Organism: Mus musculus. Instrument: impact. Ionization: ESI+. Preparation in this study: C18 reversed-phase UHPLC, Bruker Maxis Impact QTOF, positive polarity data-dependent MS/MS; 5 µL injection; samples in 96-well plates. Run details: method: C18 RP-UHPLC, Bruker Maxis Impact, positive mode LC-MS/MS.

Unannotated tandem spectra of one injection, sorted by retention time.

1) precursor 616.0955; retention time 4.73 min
| m/z | rel. int. |
|---|---|
| 86.0958 | 71 |
| 87.0562 | 16 |
| 110.0706 | 38 |
| 120.0789 | 35 |
| 129.1012 | 19 |
| 146.1163 | 20 |
| 157.1044 | 14 |
| 183.1472 | 14 |
| 198.1225 | 23 |
| 199.1768 | 32 |
| 200.1401 | 15 |
| 226.0789 | 17 |
| 226.1168 | 34 |
| 227.1726 | 41 |
| 231.1194 | 19 |
| 233.1617 | 93 |
| 244.0833 | 24 |
| 245.1795 | 17 |
| 251.1497 | 20 |
| 261.1572 | 100 |
| 355.1581 | 29 |
| 357.1664 | 18 |
| 374.2397 | 51 |
| 393.9687 | 16 |
| 422.2573 | 21 |
| 454.2230 | 16 |
| 463.9419 | 16 |
| 487.3193 | 13 |
| 488.7987 | 21 |
| 519.3093 | 33 |
| 539.9958 | 60 |
| 549.6428 | 35 |
| 549.9686 | 21 |
| 561.8289 | 17 |
| 582.6652 | 19 |
| 582.9993 | 22 |

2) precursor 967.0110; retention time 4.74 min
| m/z | rel. int. |
|---|---|
| 136.0734 | 24 |
| 150.0563 | 16 |
| 169.1320 | 18 |
| 197.1263 | 30 |
| 199.1063 | 24 |
| 217.1305 | 25 |
| 227.1000 | 64 |
| 235.1411 | 32 |
| 245.1260 | 25 |
| 249.1248 | 23 |
| 263.1354 | 19 |
| 296.1923 | 31 |
| 308.1941 | 21 |
| 326.1680 | 41 |
| 340.1581 | 27 |
| 342.1777 | 35 |
| 395.2605 | 15 |
| 409.2393 | 21 |
| 427.2660 | 15 |
| 453.2401 | 17 |
| 455.2600 | 39 |
| 472.2870 | 18 |
| 475.2176 | 87 |
| 476.2207 | 23 |
| 537.2959 | 19 |
| 583.3177 | 100 |
| 584.3202 | 35 |
| 620.3345 | 17 |
| 638.3438 | 41 |
| 756.8925 | 15 |
| 809.4074 | 18 |
| 887.9568 | 22 |
| 888.4603 | 23 |
| 888.9601 | 14 |
| 908.4764 | 20 |
| 933.5319 | 15 |

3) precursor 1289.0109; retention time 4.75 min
| m/z | rel. int. |
|---|---|
| 199.1044 | 7 |
| 227.0999 | 34 |
| 249.1235 | 8 |
| 326.1669 | 36 |
| 327.1699 | 5 |
| 342.1774 | 8 |
| 409.2388 | 4 |
| 455.2603 | 13 |
| 472.2857 | 6 |
| 475.2166 | 100 |
| 476.2201 | 23 |
| 477.2161 | 7 |
| 555.3222 | 6 |
| 583.3170 | 60 |
| 584.3199 | 20 |
| 585.3224 | 4 |
| 603.2731 | 8 |
| 638.3431 | 11 |
| 682.3840 | 6 |
| 809.4053 | 6 |
| 887.9551 | 12 |
| 888.4576 | 12 |
| 888.9575 | 6 |
| 908.4766 | 5 |
| 1032.5963 | 12 |
| 1033.5996 | 7 |
| 1057.5256 | 28 |
| 1058.5276 | 17 |
| 1059.5300 | 7 |
| 1206.6248 | 4 |
| 1207.1235 | 4 |

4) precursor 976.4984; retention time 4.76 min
| m/z | rel. int. |
|---|---|
| 136.0729 | 78 |
| 197.1258 | 23 |
| 201.1206 | 13 |
| 217.1309 | 85 |
| 226.1157 | 30 |
| 227.0994 | 30 |
| 235.1412 | 100 |
| 236.1436 | 18 |
| 245.1261 | 66 |
| 263.1355 | 56 |
| 296.1915 | 17 |
| 308.1934 | 14 |
| 326.1661 | 20 |
| 340.1575 | 72 |
| 341.1624 | 14 |
| 360.1881 | 25 |
| 409.2407 | 17 |
| 453.2429 | 30 |
| 475.2155 | 33 |
| 578.2941 | 16 |
| 583.3217 | 20 |
| 638.3386 | 20 |
| 700.3488 | 26 |
| 700.8536 | 24 |
| 709.6899 | 26 |
| 710.0254 | 26 |
| 710.3649 | 28 |
| 710.6895 | 16 |
| 756.8936 | 20 |
| 757.3907 | 22 |
| 816.4307 | 15 |
| 860.7669 | 13 |
| 888.4583 | 16 |
| 910.7142 | 15 |
| 910.9622 | 17 |
| 911.2117 | 15 |

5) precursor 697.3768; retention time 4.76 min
| m/z | rel. int. |
|---|---|
| 70.0650 | 10 |
| 84.0441 | 8 |
| 86.0958 | 15 |
| 101.0692 | 10 |
| 110.0703 | 14 |
| 120.0784 | 7 |
| 129.1003 | 15 |
| 136.0745 | 16 |
| 159.0894 | 14 |
| 173.1261 | 7 |
| 183.1464 | 25 |
| 187.1419 | 100 |
| 188.0679 | 64 |
| 188.1452 | 11 |
| 189.0722 | 10 |
| 201.1219 | 12 |
| 205.0938 | 42 |
| 211.1401 | 23 |
| 215.1366 | 27 |
| 216.0969 | 13 |
| 216.1355 | 11 |
| 217.0798 | 9 |
| 217.1315 | 12 |
| 227.0988 | 9 |
| 242.1459 | 8 |
| 245.1254 | 10 |
| 246.1228 | 7 |
| 292.1262 | 38 |
| 324.2256 | 9 |
| 326.1674 | 7 |
| 340.1587 | 8 |
| 402.1733 | 12 |
| 431.2093 | 9 |
| 452.2816 | 11 |
| 455.2573 | 8 |
| 673.8555 | 7 |

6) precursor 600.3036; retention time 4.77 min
| m/z | rel. int. |
|---|---|
| 70.0648 | 9 |
| 72.0800 | 13 |
| 120.0793 | 100 |
| 121.0826 | 10 |
| 141.1008 | 7 |
| 166.0847 | 38 |
| 169.0968 | 10 |
| 199.1051 | 21 |
| 201.1192 | 5 |
| 217.1309 | 29 |
| 218.1345 | 5 |
| 219.1494 | 6 |
| 227.1004 | 54 |
| 228.1050 | 7 |
| 245.1252 | 29 |
| 247.1405 | 7 |
| 265.1515 | 15 |
| 267.1455 | 49 |
| 268.1498 | 7 |
| 295.1421 | 63 |
| 296.1445 | 11 |
| 316.1628 | 11 |
| 318.1813 | 5 |
| 326.1696 | 19 |
| 374.1688 | 11 |
| 392.1941 | 6 |
| 394.2079 | 23 |
| 395.2100 | 10 |
| 443.2221 | 5 |
| 465.2423 | 13 |
| 466.2521 | 6 |
| 471.2192 | 22 |
| 472.2218 | 9 |
| 491.2469 | 13 |
| 542.2546 | 5 |
| 562.2936 | 7 |

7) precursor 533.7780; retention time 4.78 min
| m/z | rel. int. |
|---|---|
| 70.0651 | 5 |
| 103.0554 | 5 |
| 120.0795 | 100 |
| 121.0827 | 13 |
| 141.0997 | 8 |
| 163.0728 | 5 |
| 169.0943 | 18 |
| 180.0997 | 66 |
| 181.1032 | 10 |
| 199.1038 | 13 |
| 217.1299 | 34 |
| 218.1349 | 4 |
| 219.1469 | 30 |
| 220.1502 | 6 |
| 227.0997 | 45 |
| 228.1048 | 9 |
| 245.1265 | 30 |
| 246.1273 | 5 |
| 247.1407 | 23 |
| 248.1445 | 4 |
| 279.1676 | 4 |
| 298.1478 | 6 |
| 298.1696 | 7 |
| 316.1623 | 7 |
| 318.1781 | 11 |
| 326.1675 | 23 |
| 342.1813 | 4 |
| 374.1685 | 9 |
| 415.2236 | 5 |
| 443.2233 | 6 |
| 447.2356 | 7 |
| 465.2494 | 12 |
| 471.2181 | 14 |
| 472.2197 | 4 |
| 473.2368 | 4 |
| 483.2603 | 4 |

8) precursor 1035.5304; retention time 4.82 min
| m/z | rel. int. |
|---|---|
| 120.0795 | 24 |
| 159.1104 | 11 |
| 187.1055 | 12 |
| 212.1370 | 13 |
| 226.1153 | 12 |
| 231.1662 | 9 |
| 278.1452 | 10 |
| 295.1372 | 14 |
| 295.1726 | 10 |
| 296.1588 | 13 |
| 313.1474 | 9 |
| 323.1681 | 40 |
| 324.1700 | 10 |
| 367.2303 | 8 |
| 382.2025 | 8 |
| 392.1879 | 55 |
| 393.1931 | 14 |
| 395.2248 | 19 |
| 410.1982 | 35 |
| 463.2592 | 8 |
| 481.2696 | 8 |
| 491.2550 | 37 |
| 492.2582 | 10 |
| 509.2645 | 11 |
| 526.2628 | 17 |
| 543.3076 | 13 |
| 640.3583 | 100 |
| 641.3616 | 31 |
| 672.3134 | 8 |
| 673.3264 | 15 |
| 787.4197 | 9 |
| 809.3682 | 12 |
| 922.4534 | 13 |
| 942.4774 | 9 |
| 942.8115 | 11 |
| 943.1489 | 11 |

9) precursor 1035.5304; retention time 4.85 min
| m/z | rel. int. |
|---|---|
| 120.0793 | 26 |
| 159.1114 | 11 |
| 187.1056 | 15 |
| 195.1095 | 7 |
| 212.1364 | 14 |
| 226.1157 | 13 |
| 278.1469 | 9 |
| 295.1358 | 16 |
| 295.1714 | 8 |
| 296.1564 | 12 |
| 313.1478 | 9 |
| 323.1678 | 41 |
| 324.1699 | 8 |
| 367.2315 | 11 |
| 377.2144 | 8 |
| 382.2036 | 11 |
| 392.1882 | 63 |
| 393.1903 | 12 |
| 394.2024 | 8 |
| 395.2245 | 20 |
| 410.1992 | 35 |
| 491.2559 | 36 |
| 509.2674 | 11 |
| 526.2637 | 14 |
| 527.2706 | 7 |
| 543.3033 | 14 |
| 640.3583 | 100 |
| 641.3611 | 29 |
| 642.3657 | 9 |
| 673.3299 | 16 |
| 787.4241 | 9 |
| 809.3747 | 9 |
| 922.4538 | 15 |
| 942.4766 | 9 |
| 942.8065 | 9 |
| 943.1479 | 10 |

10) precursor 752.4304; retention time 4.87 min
| m/z | rel. int. |
|---|---|
| 70.0652 | 9 |
| 86.0962 | 43 |
| 118.0843 | 7 |
| 120.0800 | 30 |
| 136.0745 | 25 |
| 169.1310 | 11 |
| 181.0949 | 6 |
| 183.1467 | 20 |
| 197.1251 | 11 |
| 211.1406 | 18 |
| 230.1122 | 6 |
| 231.1675 | 56 |
| 232.1696 | 11 |
| 233.1622 | 69 |
| 234.1655 | 15 |
| 249.1563 | 16 |
| 258.1041 | 18 |
| 261.1566 | 100 |
| 262.1585 | 18 |
| 277.1517 | 11 |
| 292.1266 | 25 |
| 374.2402 | 47 |
| 375.2431 | 12 |
| 405.2091 | 20 |
| 421.1653 | 18 |
| 422.1676 | 7 |
| 441.3031 | 10 |
| 509.3067 | 9 |
| 534.2493 | 12 |
| 537.2982 | 12 |
| 647.3380 | 6 |
| 654.3641 | 10 |
| 665.3551 | 11 |
| 666.3563 | 7 |
| 711.3848 | 17 |
| 712.3817 | 9 |

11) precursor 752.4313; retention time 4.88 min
| m/z | rel. int. |
|---|---|
| 70.0653 | 10 |
| 86.0959 | 40 |
| 101.0710 | 6 |
| 118.0854 | 7 |
| 120.0793 | 27 |
| 136.0738 | 23 |
| 169.1320 | 16 |
| 181.0958 | 11 |
| 183.1467 | 20 |
| 197.1264 | 9 |
| 211.1405 | 13 |
| 231.1671 | 53 |
| 232.1702 | 7 |
| 233.1622 | 78 |
| 234.1665 | 10 |
| 249.1552 | 12 |
| 258.1061 | 11 |
| 261.1562 | 100 |
| 262.1595 | 17 |
| 277.1504 | 8 |
| 292.1261 | 24 |
| 324.2236 | 7 |
| 374.2401 | 43 |
| 375.2426 | 10 |
| 405.2074 | 18 |
| 421.1667 | 17 |
| 441.3010 | 9 |
| 509.3065 | 8 |
| 510.7977 | 5 |
| 534.2507 | 10 |
| 537.2999 | 10 |
| 654.3596 | 8 |
| 665.3599 | 10 |
| 666.3585 | 7 |
| 711.3848 | 15 |
| 712.3846 | 6 |

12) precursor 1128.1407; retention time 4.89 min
| m/z | rel. int. |
|---|---|
| 120.0798 | 10 |
| 136.0735 | 8 |
| 211.1407 | 10 |
| 231.1685 | 9 |
| 233.1622 | 23 |
| 258.1057 | 10 |
| 261.1566 | 66 |
| 262.1593 | 10 |
| 292.1260 | 20 |
| 374.2395 | 57 |
| 375.2438 | 10 |
| 405.2089 | 16 |
| 421.1666 | 18 |
| 441.3012 | 31 |
| 442.3041 | 9 |
| 509.3063 | 12 |
| 534.2491 | 12 |
| 537.2996 | 18 |
| 635.8459 | 11 |
| 665.3572 | 19 |
| 666.3568 | 9 |
| 681.3157 | 10 |
| 764.4044 | 9 |
| 764.9112 | 9 |
| 766.4059 | 9 |
| 794.4000 | 48 |
| 795.3996 | 25 |
| 898.5425 | 9 |
| 1012.5585 | 11 |
| 1013.0651 | 13 |
| 1069.0995 | 8 |
| 1069.6084 | 8 |
| 1070.1074 | 8 |
| 1094.6580 | 11 |
| 1103.6044 | 8 |
| 1128.1418 | 100 |

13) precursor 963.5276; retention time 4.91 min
| m/z | rel. int. |
|---|---|
| 86.0960 | 41 |
| 120.0802 | 24 |
| 136.0740 | 81 |
| 169.1315 | 71 |
| 183.1464 | 50 |
| 197.1260 | 58 |
| 211.1405 | 43 |
| 227.1001 | 22 |
| 231.1678 | 100 |
| 258.1053 | 46 |
| 292.1250 | 48 |
| 299.2039 | 62 |
| 310.2085 | 26 |
| 326.1665 | 23 |
| 421.1668 | 29 |
| 441.3033 | 54 |
| 510.7976 | 25 |
| 559.3218 | 33 |
| 615.8636 | 35 |
| 616.3657 | 22 |
| 711.3781 | 32 |
| 730.9456 | 51 |
| 731.4450 | 41 |
| 797.0740 | 29 |
| 797.4079 | 47 |
| 797.7464 | 37 |
| 798.4128 | 57 |
| 798.9166 | 41 |
| 799.4134 | 22 |
| 871.9446 | 57 |
| 872.4455 | 62 |
| 872.9468 | 35 |
| 921.5201 | 26 |
| 928.4879 | 90 |
| 928.9880 | 88 |
| 929.4919 | 58 |

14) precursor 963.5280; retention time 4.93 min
| m/z | rel. int. |
|---|---|
| 70.0657 | 24 |
| 86.0959 | 41 |
| 120.0793 | 24 |
| 136.0742 | 99 |
| 169.1316 | 65 |
| 183.1476 | 41 |
| 197.1263 | 59 |
| 211.1418 | 38 |
| 231.1681 | 100 |
| 258.1062 | 44 |
| 292.1255 | 42 |
| 299.2041 | 68 |
| 340.1582 | 24 |
| 421.1680 | 34 |
| 441.3017 | 49 |
| 559.3221 | 34 |
| 615.8649 | 31 |
| 616.3660 | 26 |
| 711.3788 | 23 |
| 730.9451 | 39 |
| 731.4445 | 37 |
| 762.8964 | 24 |
| 763.3947 | 23 |
| 797.0740 | 31 |
| 797.4111 | 37 |
| 797.7426 | 26 |
| 798.4117 | 60 |
| 798.9125 | 45 |
| 871.9442 | 65 |
| 872.4470 | 64 |
| 872.9490 | 31 |
| 921.5168 | 29 |
| 928.4876 | 92 |
| 928.9888 | 84 |
| 929.4891 | 47 |
| 929.9886 | 23 |

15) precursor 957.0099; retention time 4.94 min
| m/z | rel. int. |
|---|---|
| 86.0961 | 29 |
| 120.0796 | 43 |
| 136.0736 | 41 |
| 169.1324 | 26 |
| 183.1482 | 26 |
| 187.1421 | 52 |
| 197.1267 | 33 |
| 199.1067 | 28 |
| 217.1311 | 24 |
| 226.1163 | 38 |
| 227.0993 | 83 |
| 231.1674 | 23 |
| 245.1253 | 28 |
| 249.1234 | 39 |
| 326.1669 | 50 |
| 340.1582 | 67 |
| 342.1772 | 35 |
| 365.2129 | 30 |
| 372.2193 | 31 |
| 453.2408 | 33 |
| 455.2590 | 38 |
| 472.2843 | 24 |
| 475.2163 | 99 |
| 476.2196 | 25 |
| 583.3185 | 100 |
| 584.3203 | 40 |
| 609.3291 | 25 |
| 638.3424 | 49 |
| 678.3904 | 41 |
| 809.4078 | 32 |
| 834.4633 | 24 |
| 867.9515 | 24 |
| 868.4584 | 27 |
| 908.4717 | 28 |
| 928.4888 | 24 |
| 933.5253 | 30 |

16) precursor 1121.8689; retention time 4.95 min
| m/z | rel. int. |
|---|---|
| 86.0964 | 46 |
| 120.0797 | 69 |
| 136.0737 | 71 |
| 169.1311 | 82 |
| 183.1462 | 31 |
| 185.1628 | 49 |
| 197.1266 | 96 |
| 211.1414 | 44 |
| 213.1569 | 57 |
| 231.1675 | 81 |
| 244.1256 | 51 |
| 258.1053 | 45 |
| 292.1264 | 55 |
| 310.2094 | 78 |
| 421.1671 | 62 |
| 441.3018 | 87 |
| 615.8646 | 46 |
| 730.9424 | 100 |
| 731.4454 | 92 |
| 731.9460 | 50 |
| 743.7343 | 46 |
| 744.0721 | 46 |
| 744.4077 | 34 |
| 830.4537 | 35 |
| 830.7861 | 42 |
| 831.1195 | 43 |
| 868.1437 | 35 |
| 868.4827 | 43 |
| 868.8146 | 31 |
| 1008.5377 | 71 |
| 1008.8687 | 63 |
| 1009.2043 | 44 |
| 1009.5361 | 36 |
| 1094.6602 | 57 |
| 1095.6606 | 36 |
| 1115.5985 | 36 |

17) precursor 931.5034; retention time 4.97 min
| m/z | rel. int. |
|---|---|
| 70.0650 | 27 |
| 86.0959 | 38 |
| 120.0796 | 27 |
| 136.0740 | 55 |
| 143.1156 | 83 |
| 169.1316 | 44 |
| 171.1103 | 34 |
| 183.1474 | 33 |
| 197.1256 | 41 |
| 211.1412 | 41 |
| 231.1672 | 94 |
| 233.1246 | 61 |
| 258.1050 | 28 |
| 261.1190 | 41 |
| 292.1259 | 42 |
| 421.1658 | 29 |
| 441.3019 | 40 |
| 613.7961 | 49 |
| 614.2984 | 37 |
| 615.8652 | 25 |
| 649.3146 | 100 |
| 649.8148 | 50 |
| 722.8475 | 64 |
| 723.3488 | 34 |
| 730.9442 | 25 |
| 734.3632 | 37 |
| 734.8707 | 28 |
| 779.3895 | 50 |
| 779.8876 | 44 |
| 780.3915 | 29 |
| 808.4031 | 25 |
| 835.9303 | 40 |
| 836.4279 | 40 |
| 864.4410 | 34 |
| 864.9401 | 25 |
| 921.4949 | 27 |

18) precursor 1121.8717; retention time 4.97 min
| m/z | rel. int. |
|---|---|
| 86.0955 | 34 |
| 120.0799 | 57 |
| 136.0742 | 66 |
| 169.1312 | 84 |
| 185.1636 | 57 |
| 197.1262 | 90 |
| 211.1419 | 39 |
| 213.1567 | 55 |
| 231.1674 | 60 |
| 244.1247 | 33 |
| 258.1056 | 48 |
| 292.1257 | 52 |
| 310.2086 | 79 |
| 421.1683 | 46 |
| 441.3019 | 89 |
| 615.8635 | 32 |
| 730.9440 | 100 |
| 731.4457 | 91 |
| 731.9476 | 36 |
| 743.7366 | 38 |
| 744.0705 | 50 |
| 744.4045 | 36 |
| 830.4513 | 32 |
| 830.7872 | 40 |
| 831.1191 | 33 |
| 868.4781 | 37 |
| 868.8154 | 35 |
| 1008.1980 | 37 |
| 1008.5352 | 55 |
| 1008.8680 | 58 |
| 1009.2017 | 39 |
| 1009.5321 | 37 |
| 1094.6606 | 58 |
| 1095.6655 | 40 |
| 1115.1041 | 31 |
| 1115.5977 | 38 |

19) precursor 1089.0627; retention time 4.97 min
| m/z | rel. int. |
|---|---|
| 120.0786 | 15 |
| 159.1105 | 7 |
| 187.1055 | 8 |
| 187.1422 | 21 |
| 212.1360 | 8 |
| 215.1362 | 12 |
| 226.1157 | 9 |
| 231.1680 | 8 |
| 278.1466 | 6 |
| 295.1364 | 8 |
| 295.1731 | 10 |
| 296.1550 | 9 |
| 323.1676 | 34 |
| 367.2262 | 6 |
| 382.2030 | 8 |
| 392.1880 | 46 |
| 393.1909 | 9 |
| 394.2042 | 7 |
| 395.2240 | 14 |
| 410.1990 | 30 |
| 411.2003 | 7 |
| 463.2601 | 7 |
| 481.2713 | 6 |
| 491.2555 | 31 |
| 492.2563 | 6 |
| 509.2655 | 11 |
| 526.2637 | 17 |
| 527.2747 | 15 |
| 543.3065 | 13 |
| 640.3586 | 100 |
| 641.3626 | 34 |
| 642.3660 | 7 |
| 673.3291 | 12 |
| 787.4229 | 8 |
| 1014.1910 | 8 |
| 1014.5231 | 7 |

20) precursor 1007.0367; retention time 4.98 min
| m/z | rel. int. |
|---|---|
| 150.0567 | 11 |
| 173.1259 | 12 |
| 197.1265 | 14 |
| 199.1054 | 21 |
| 201.1212 | 37 |
| 226.1154 | 21 |
| 227.0997 | 65 |
| 249.1241 | 27 |
| 296.1936 | 14 |
| 300.1882 | 52 |
| 326.1677 | 50 |
| 340.1562 | 40 |
| 342.1772 | 23 |
| 365.2156 | 13 |
| 425.2471 | 14 |
| 453.2404 | 31 |
| 455.2582 | 32 |
| 463.2492 | 22 |
| 472.2861 | 13 |
| 475.2169 | 100 |
| 476.2200 | 21 |
| 537.2953 | 13 |
| 555.3255 | 11 |
| 583.3173 | 83 |
| 584.3190 | 28 |
| 609.3312 | 15 |
| 638.3427 | 36 |
| 639.3457 | 11 |
| 707.3691 | 17 |
| 809.4084 | 20 |
| 834.4630 | 11 |
| 908.4744 | 21 |
| 933.5272 | 25 |
| 968.0076 | 13 |
| 968.5110 | 23 |
| 969.0093 | 12 |

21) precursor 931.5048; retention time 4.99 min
| m/z | rel. int. |
|---|---|
| 86.0961 | 37 |
| 136.0741 | 49 |
| 143.1168 | 84 |
| 169.1319 | 41 |
| 171.1108 | 42 |
| 183.1469 | 26 |
| 197.1253 | 37 |
| 211.1423 | 37 |
| 231.1672 | 100 |
| 233.1270 | 61 |
| 258.1048 | 29 |
| 261.1209 | 47 |
| 268.1630 | 24 |
| 292.1260 | 33 |
| 421.1675 | 26 |
| 441.3006 | 32 |
| 613.7969 | 41 |
| 614.2988 | 24 |
| 615.8649 | 26 |
| 649.3166 | 85 |
| 649.8199 | 57 |
| 650.3160 | 30 |
| 722.8476 | 48 |
| 723.3506 | 33 |
| 723.8492 | 20 |
| 734.3647 | 33 |
| 734.8669 | 29 |
| 779.3878 | 46 |
| 779.8891 | 45 |
| 780.3892 | 22 |
| 807.9008 | 27 |
| 835.9304 | 33 |
| 836.4313 | 31 |
| 864.4416 | 28 |
| 864.9434 | 21 |
| 921.4922 | 25 |

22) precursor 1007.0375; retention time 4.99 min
| m/z | rel. int. |
|---|---|
| 150.0561 | 15 |
| 173.1265 | 16 |
| 197.1246 | 17 |
| 199.1048 | 18 |
| 201.1207 | 38 |
| 226.1167 | 21 |
| 227.0995 | 65 |
| 245.1242 | 14 |
| 249.1247 | 26 |
| 296.1944 | 18 |
| 300.1884 | 66 |
| 308.1932 | 15 |
| 312.1632 | 14 |
| 326.1678 | 49 |
| 340.1580 | 58 |
| 342.1776 | 26 |
| 365.2139 | 18 |
| 425.2474 | 18 |
| 453.2384 | 34 |
| 455.2607 | 35 |
| 463.2490 | 31 |
| 475.2163 | 100 |
| 476.2202 | 25 |
| 537.2957 | 16 |
| 583.3162 | 97 |
| 584.3212 | 31 |
| 609.3334 | 15 |
| 620.3324 | 14 |
| 638.3430 | 37 |
| 707.3665 | 14 |
| 809.4099 | 22 |
| 834.4616 | 15 |
| 908.4726 | 18 |
| 933.5306 | 26 |
| 934.5303 | 14 |
| 968.5142 | 16 |

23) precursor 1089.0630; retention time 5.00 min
| m/z | rel. int. |
|---|---|
| 120.0795 | 14 |
| 159.1107 | 7 |
| 187.1053 | 11 |
| 187.1418 | 21 |
| 212.1373 | 9 |
| 215.1358 | 12 |
| 226.1147 | 12 |
| 231.1682 | 8 |
| 278.1481 | 7 |
| 295.1377 | 9 |
| 295.1720 | 7 |
| 296.1579 | 8 |
| 323.1674 | 36 |
| 324.1701 | 7 |
| 367.2284 | 7 |
| 382.2057 | 8 |
| 392.1890 | 49 |
| 393.1922 | 10 |
| 394.2019 | 8 |
| 395.2229 | 14 |
| 410.1982 | 35 |
| 411.2012 | 8 |
| 463.2603 | 7 |
| 491.2549 | 31 |
| 492.2596 | 11 |
| 509.2657 | 12 |
| 526.2639 | 13 |
| 527.2750 | 13 |
| 543.3066 | 16 |
| 640.3590 | 100 |
| 641.3624 | 35 |
| 642.3649 | 9 |
| 673.3306 | 12 |
| 787.4257 | 9 |
| 1014.1874 | 10 |
| 1014.5238 | 9 |

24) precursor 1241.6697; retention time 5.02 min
| m/z | rel. int. |
|---|---|
| 143.1171 | 32 |
| 169.1313 | 31 |
| 197.1265 | 45 |
| 211.1425 | 34 |
| 231.1682 | 29 |
| 261.1209 | 27 |
| 326.1676 | 41 |
| 421.1682 | 27 |
| 441.3030 | 85 |
| 635.8466 | 100 |
| 636.3485 | 59 |
| 636.8487 | 27 |
| 649.3168 | 73 |
| 649.8153 | 44 |
| 722.8437 | 39 |
| 730.9446 | 57 |
| 731.4456 | 54 |
| 734.3661 | 58 |
| 734.8676 | 48 |
| 779.3885 | 32 |
| 779.8918 | 31 |
| 807.9009 | 60 |
| 808.4007 | 44 |
| 864.4420 | 71 |
| 864.9418 | 63 |
| 865.4450 | 34 |
| 920.9805 | 49 |
| 921.4833 | 47 |
| 921.9835 | 30 |
| 1094.6615 | 41 |
| 1131.0614 | 57 |
| 1131.5634 | 74 |
| 1132.0665 | 46 |
| 1151.6824 | 71 |
| 1152.6837 | 43 |
| 1241.6700 | 53 |

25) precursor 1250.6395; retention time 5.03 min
| m/z | rel. int. |
|---|---|
| 147.0743 | 7 |
| 203.1014 | 34 |
| 216.0963 | 17 |
| 231.0945 | 52 |
| 244.1263 | 90 |
| 245.1282 | 11 |
| 285.1149 | 6 |
| 303.1265 | 10 |
| 318.1267 | 14 |
| 323.1679 | 12 |
| 335.1500 | 6 |
| 392.1888 | 10 |
| 395.2260 | 7 |
| 410.1969 | 15 |
| 428.1759 | 11 |
| 440.2470 | 14 |
| 446.1820 | 14 |
| 481.2733 | 5 |
| 491.2561 | 14 |
| 509.2671 | 12 |
| 515.2004 | 10 |
| 526.2642 | 9 |
| 533.2128 | 15 |
| 543.3057 | 12 |
| 610.2744 | 6 |
| 618.3000 | 5 |
| 628.2861 | 12 |
| 640.3588 | 100 |
| 641.3616 | 32 |
| 642.3609 | 8 |
| 646.2986 | 13 |
| 673.3302 | 8 |
| 729.3320 | 6 |
| 747.3447 | 6 |
| 787.4211 | 8 |
| 1250.6345 | 13 |

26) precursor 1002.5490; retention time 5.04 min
| m/z | rel. int. |
|---|---|
| 86.0951 | 30 |
| 101.0698 | 26 |
| 120.0795 | 55 |
| 173.1269 | 26 |
| 187.1415 | 31 |
| 197.1261 | 33 |
| 199.1051 | 29 |
| 201.1209 | 33 |
| 203.1001 | 82 |
| 216.0969 | 30 |
| 217.1309 | 25 |
| 226.1152 | 39 |
| 227.1006 | 85 |
| 231.0942 | 61 |
| 231.1682 | 34 |
| 296.1938 | 42 |
| 300.1894 | 77 |
| 323.1658 | 45 |
| 326.1689 | 61 |
| 340.1575 | 54 |
| 342.1810 | 37 |
| 392.1904 | 69 |
| 395.2239 | 29 |
| 410.1987 | 37 |
| 453.2413 | 46 |
| 455.2570 | 42 |
| 457.2607 | 96 |
| 458.2646 | 28 |
| 463.2508 | 36 |
| 526.2725 | 28 |
| 583.3181 | 100 |
| 584.3178 | 36 |
| 638.3425 | 49 |
| 640.3586 | 74 |
| 643.3543 | 27 |
| 809.4095 | 25 |

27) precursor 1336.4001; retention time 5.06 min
| m/z | rel. int. |
|---|---|
| 199.1067 | 7 |
| 227.1000 | 35 |
| 296.1932 | 8 |
| 298.1721 | 6 |
| 300.1899 | 13 |
| 308.1930 | 6 |
| 326.1685 | 36 |
| 340.1572 | 10 |
| 342.1765 | 11 |
| 395.2632 | 7 |
| 409.2392 | 8 |
| 455.2604 | 15 |
| 456.2672 | 7 |
| 457.2600 | 100 |
| 458.2635 | 26 |
| 463.2513 | 8 |
| 475.2162 | 6 |
| 537.2988 | 9 |
| 583.3183 | 68 |
| 584.3209 | 22 |
| 585.3182 | 13 |
| 638.3447 | 26 |
| 639.3445 | 8 |
| 640.3591 | 6 |
| 682.3852 | 6 |
| 707.3685 | 12 |
| 908.4760 | 10 |
| 933.5278 | 9 |
| 968.0089 | 8 |
| 968.5112 | 8 |
| 1032.5963 | 26 |
| 1033.6006 | 15 |
| 1039.5709 | 42 |
| 1040.5754 | 22 |
| 1041.5798 | 7 |
| 1071.5819 | 9 |

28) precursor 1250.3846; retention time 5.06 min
| m/z | rel. int. |
|---|---|
| 147.0756 | 6 |
| 203.1003 | 37 |
| 216.0960 | 16 |
| 231.0949 | 44 |
| 244.1268 | 80 |
| 245.1271 | 11 |
| 285.1167 | 9 |
| 303.1270 | 7 |
| 318.1271 | 14 |
| 323.1668 | 16 |
| 335.1558 | 8 |
| 392.1882 | 10 |
| 395.2216 | 11 |
| 410.1991 | 18 |
| 412.2119 | 6 |
| 428.1729 | 12 |
| 440.2451 | 16 |
| 446.1820 | 15 |
| 491.2578 | 11 |
| 509.2642 | 13 |
| 515.2050 | 10 |
| 526.2650 | 12 |
| 533.2151 | 14 |
| 543.3076 | 15 |
| 610.2759 | 7 |
| 628.2834 | 15 |
| 640.3597 | 100 |
| 641.3643 | 40 |
| 642.3692 | 7 |
| 646.2952 | 13 |
| 673.3298 | 8 |
| 729.3318 | 7 |
| 747.3378 | 10 |
| 787.4224 | 8 |
| 952.5411 | 7 |
| 1250.3807 | 13 |

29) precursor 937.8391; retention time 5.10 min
| m/z | rel. int. |
|---|---|
| 70.0649 | 19 |
| 86.0961 | 28 |
| 120.0798 | 42 |
| 136.0738 | 47 |
| 169.1330 | 50 |
| 171.0751 | 21 |
| 183.1472 | 62 |
| 187.1420 | 100 |
| 197.1268 | 53 |
| 211.1417 | 60 |
| 215.1373 | 30 |
| 219.0786 | 31 |
| 244.1263 | 96 |
| 245.1264 | 18 |
| 247.0711 | 26 |
| 258.1071 | 31 |
| 292.1272 | 39 |
| 296.1583 | 22 |
| 310.2069 | 19 |
| 326.1671 | 21 |
| 339.1985 | 73 |
| 342.2352 | 69 |
| 344.1260 | 31 |
| 367.2302 | 18 |
| 392.1880 | 30 |
| 395.2248 | 20 |
| 410.2355 | 30 |
| 421.1680 | 26 |
| 557.3028 | 23 |
| 585.2620 | 19 |
| 656.3062 | 38 |
| 670.3816 | 27 |
| 681.4123 | 51 |
| 681.9082 | 34 |
| 783.4681 | 27 |
| 916.4434 | 18 |

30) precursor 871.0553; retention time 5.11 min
| m/z | rel. int. |
|---|---|
| 86.0963 | 6 |
| 101.0701 | 8 |
| 110.0704 | 11 |
| 120.0792 | 30 |
| 159.1110 | 12 |
| 183.1468 | 7 |
| 187.1055 | 10 |
| 187.1421 | 100 |
| 188.1467 | 11 |
| 195.1113 | 6 |
| 198.1244 | 6 |
| 211.1420 | 10 |
| 212.1378 | 10 |
| 215.1361 | 36 |
| 226.1157 | 8 |
| 278.1468 | 13 |
| 295.1379 | 12 |
| 296.1590 | 13 |
| 313.1463 | 8 |
| 323.1671 | 24 |
| 324.1712 | 8 |
| 367.2314 | 10 |
| 377.2134 | 8 |
| 382.2063 | 8 |
| 392.1888 | 36 |
| 393.1920 | 8 |
| 394.1994 | 7 |
| 395.2213 | 13 |
| 410.1979 | 24 |
| 411.2009 | 8 |
| 491.2535 | 10 |
| 526.2586 | 13 |
| 543.3058 | 7 |
| 640.3563 | 30 |
| 641.3636 | 7 |
| 673.3257 | 7 |
